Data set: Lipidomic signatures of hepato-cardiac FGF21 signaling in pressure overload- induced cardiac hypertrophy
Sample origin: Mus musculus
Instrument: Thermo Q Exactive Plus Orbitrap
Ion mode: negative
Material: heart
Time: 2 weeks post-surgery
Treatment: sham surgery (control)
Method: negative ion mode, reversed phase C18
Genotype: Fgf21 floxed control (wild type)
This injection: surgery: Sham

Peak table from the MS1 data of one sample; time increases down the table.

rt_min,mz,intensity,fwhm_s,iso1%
5.43,409.0311,6.8e4,8,-
5.43,683.0350,6.8e4,13,-
5.43,633.0372,6.7e4,24,-
5.43,261.0157,6.7e4,18,-
5.44,152.9957,1.5e5,62,-
5.44,527.0153,8.6e4,34,-
5.44,255.0261,7.8e4,44,-
5.44,647.0530,7.0e4,19,-
5.45,909.5511,2.0e5,12,58
5.45,245.0040,1.0e5,6,-
5.45,797.5348,8.2e4,8,-
5.45,351.0456,7.1e4,16,-
5.45,525.0559,7.0e4,56,-
5.45,581.0437,6.5e4,7,-
5.46,259.0011,1.8e5,106,-
5.46,252.9906,7.0e4,103,-
5.47,212.9973,9.9e4,9,-
5.47,611.0342,9.1e4,74,-
5.47,593.0437,8.5e4,66,-
5.47,230.9876,8.4e4,5,-
5.47,363.0095,8.1e4,86,-
5.47,629.0616,7.8e4,29,-
5.47,242.9873,6.5e4,12,-
5.48,806.5358,1.2e5,15,-
5.48,607.0597,7.1e4,29,-
5.48,435.0275,6.9e4,52,-
5.49,164.9957,9.2e4,72,-
5.49,369.0362,9.0e4,20,-
5.49,279.0065,8.0e4,55,-
5.49,545.0427,6.7e4,12,-
5.51,341.8580,2.3e5,13,-
5.51,719.4877,1.8e5,12,-
5.51,340.8600,1.4e5,14,-
5.51,816.5205,1.3e5,15,40
5.51,401.0060,9.2e4,57,-
5.51,331.0031,8.3e4,17,-
5.51,627.0464,6.8e4,20,-
5.51,1172.4198,6.7e4,8,-
5.51,320.9981,6.5e4,13,-
5.52,373.0111,1.4e5,114,-
